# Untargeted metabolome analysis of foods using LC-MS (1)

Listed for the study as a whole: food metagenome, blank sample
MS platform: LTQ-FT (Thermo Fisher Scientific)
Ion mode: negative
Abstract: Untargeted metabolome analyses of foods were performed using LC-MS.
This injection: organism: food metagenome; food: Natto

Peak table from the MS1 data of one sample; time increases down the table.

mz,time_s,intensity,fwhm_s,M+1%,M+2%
467.081,666,5.6e4,23,-,-
562.955,668,9.1e4,140,-,-
561.200,668,7.4e4,80,-,-
789.227,668,7.0e4,11,-,-
517.721,668,6.7e4,82,-,-
485.152,668,6.5e4,19,20,-
748.650,668,6.4e4,84,-,-
747.096,668,6.1e4,84,-,-
843.105,669,1.1e5,78,-,-
675.175,669,1.0e5,11,-,-
413.130,669,8.3e4,17,23,-
737.072,671,1.6e5,7,-,-
1227.227,671,1.3e5,11,42,24
733.181,671,1.1e5,9,24,-
1241.244,671,8.1e4,7,-,-
1311.190,671,8.1e4,11,39,27
699.115,671,7.9e4,7,-,-
695.236,671,7.9e4,9,-,-
612.651,671,7.7e4,82,-,-
723.056,671,7.2e4,13,-,-
769.062,673,2.6e5,11,17,10
853.024,673,1.1e5,11,27,-
690.592,673,1.1e5,22,-,-
613.869,673,9.8e4,13,-,-
807.018,673,8.4e4,13,-,-
750.211,673,7.8e4,82,-,-
789.247,673,7.2e4,20,-,-
635.135,673,7.1e4,24,-,-
552.482,673,6.5e4,24,-,-
424.988,673,5.7e4,11,-,-
635.126,675,1.2e5,24,-,-
964.836,675,9.3e4,80,-,-
962.256,675,9.1e4,82,-,-
552.489,675,6.0e4,10,-,-
1124.128,675,6.0e4,75,-,-
975.246,675,5.9e4,19,38,-
1067.355,675,5.8e4,10,-,-
647.144,677,2.0e5,12,21,-
718.093,677,1.9e5,24,13,15
968.976,677,1.3e5,10,25,45
614.744,677,8.5e4,82,-,-
1120.627,677,6.5e4,75,-,-
563.838,677,6.4e4,88,-,-
425.070,677,6.0e4,28,-,-
1122.375,677,5.8e4,64,-,-
885.013,679,2.8e5,10,22,25
873.273,679,2.1e5,13,37,8
1052.937,679,8.1e4,10,-,-
957.235,679,7.5e4,13,40,-
1059.208,679,6.9e4,15,35,-
879.143,681,1.1e5,15,-,-
758.116,681,1.0e5,9,-,-
613.862,681,9.6e4,11,-,-
674.155,681,9.6e4,9,-,-
692.165,681,8.8e4,13,28,-
842.078,681,8.7e4,8,-,-
776.127,681,7.3e4,12,24,-
471.076,683,2.8e5,11,15,-
795.182,683,2.5e5,15,25,-
555.037,683,1.5e5,9,-,-
638.998,683,1.2e5,9,-,-
722.959,683,6.2e4,12,-,-
552.472,683,6.1e4,13,-,-
387.114,685,2.8e5,26,13,-
461.151,685,8.8e4,11,-,-
613.853,685,8.2e4,18,-,-
719.177,685,7.4e4,11,31,-
530.113,685,5.8e4,9,-,-
446.152,687,2.5e5,9,16,-
748.335,687,2.3e5,9,31,-
244.167,687,2.3e5,7,-,-
415.146,687,8.8e4,11,-,-
959.689,687,7.9e4,84,-,-
967.430,687,6.8e4,78,-,-
608.205,688,2.4e5,9,24,-
636.199,688,1.1e5,20,-,-
797.268,688,9.5e4,9,28,-
372.225,688,6.8e4,9,-,-
253.131,688,6.3e4,5,-,-
787.432,688,6.1e4,7,-,-
574.211,690,2.6e5,8,19,-
273.121,690,2.3e5,8,-,-
736.263,690,1.7e5,10,28,-
444.247,690,1.2e5,7,-,-
544.200,690,1.0e5,8,20,-
232.094,690,9.3e4,10,-,-
487.252,690,9.0e4,9,-,-
706.252,690,8.5e4,8,25,-
614.289,690,8.0e4,7,-,-
195.051,690,7.7e4,7,-,-
615.237,692,3.0e5,8,22,-
517.189,692,2.6e5,10,17,-
777.289,692,2.5e5,7,28,-
487.178,692,2.4e5,9,17,-
547.200,692,2.1e5,8,25,-
720.268,692,1.9e5,7,27,-
679.242,692,1.6e5,12,26,-
649.231,692,1.3e5,10,19,-
709.252,692,1.1e5,8,24,-
939.343,692,7.9e4,7,-,-
347.121,692,5.7e4,20,-,-
588.226,693,2.4e5,14,30,-
561.215,693,2.1e5,16,18,-
699.220,693,1.6e5,12,18,-
629.252,693,1.0e5,12,27,-
690.569,693,6.6e4,21,-,-
891.284,693,6.5e4,12,-,-
613.842,693,6.5e4,18,-,-
474.147,693,6.2e4,12,-,-
460.167,695,2.1e5,12,12,-
622.220,695,1.3e5,12,29,-
750.278,695,7.2e4,12,33,-
195.051,697,2.0e5,19,9,-
693.257,697,9.5e4,11,23,-
812.268,699,1.8e5,17,28,8
602.242,699,1.4e5,13,20,-
575.195,700,1.0e5,17,24,-
743.246,700,8.7e4,22,26,-
545.184,700,8.4e4,17,-,-
737.247,700,7.7e4,15,22,-
707.237,700,6.6e4,17,33,-
219.099,700,6.0e4,11,-,-
233.078,702,7.4e4,13,-,-
623.278,702,6.7e4,13,22,-
589.210,704,2.5e5,15,22,7
762.351,704,2.1e5,17,33,5
757.262,704,1.2e5,13,26,-
620.204,704,8.6e4,13,30,-
258.182,704,8.6e4,15,-,-
572.231,706,2.5e5,12,22,-
603.226,706,1.6e5,10,22,-
521.173,706,1.0e5,15,18,-
632.252,706,6.6e4,12,13,-
618.189,708,1.8e5,22,23,-
453.102,708,9.7e4,15,-,-
751.262,708,9.2e4,13,25,-
247.094,708,8.9e4,17,-,-
944.310,708,6.6e4,20,41,-
630.236,708,6.6e4,28,24,-
618.236,708,5.7e4,21,26,-
274.105,710,1.7e5,13,10,-
515.209,710,1.4e5,13,-,-
518.174,710,1.2e5,13,19,40
778.273,710,1.1e5,15,32,23
644.264,710,8.8e4,13,32,-
573.215,712,2.3e5,17,23,-
501.194,712,1.3e5,17,17,-
616.221,712,1.0e5,26,26,-
663.247,712,7.6e4,13,19,-
507.157,712,6.7e4,18,-,-
439.086,712,6.2e4,22,-,-
593.206,714,1.4e5,12,22,-
584.231,714,1.4e5,11,19,-
598.247,714,1.3e5,18,-,-
843.262,714,1.0e5,15,43,-
601.139,714,8.5e4,24,-,-
510.232,714,7.7e4,15,32,-
642.320,714,7.7e4,11,23,-
512.284,714,7.6e4,11,18,-
746.284,714,7.2e4,12,20,-
782.257,714,7.1e4,24,31,-
613.863,714,7.0e4,21,-,-
331.126,714,6.9e4,22,-,-
339.141,714,6.3e4,13,-,-
560.203,714,6.0e4,22,-,-
369.152,714,5.9e4,11,-,-
604.173,715,1.9e5,22,28,-
341.109,715,1.4e5,11,-,-
628.305,715,1.3e5,13,21,-
475.179,715,6.5e4,14,-,-
402.163,715,6.4e4,26,-,-
681.209,717,2.8e5,13,21,-
217.083,717,1.5e5,25,9,-
589.284,717,7.6e4,13,20,-
559.199,719,2.9e5,20,-,-
262.057,719,2.0e5,13,-,-
516.206,719,9.3e4,13,20,-
690.584,719,7.2e4,9,-,-
853.294,719,5.7e4,13,-,-
721.252,721,2.0e5,21,25,6
645.248,721,1.9e5,11,27,-
304.115,721,7.8e4,13,-,-
617.205,721,7.1e4,9,-,-
602.230,721,6.8e4,11,-,-
446.189,721,6.2e4,11,-,-
275.089,723,2.4e5,11,11,-
716.285,723,2.2e5,13,26,-
779.257,723,1.3e5,11,35,-
766.226,723,1.1e5,25,30,-
646.232,723,9.4e4,11,22,-
760.299,723,7.4e4,9,26,-
334.126,723,6.8e4,13,-,-
290.136,726,9.7e4,14,10,-
356.158,728,1.3e5,12,13,-
329.147,728,1.1e5,14,-,-
790.357,728,7.2e4,29,-,-
286.188,731,1.0e5,14,17,-
659.337,735,8.8e4,13,29,-
396.189,737,6.8e4,13,20,-
490.179,737,5.6e4,13,24,-
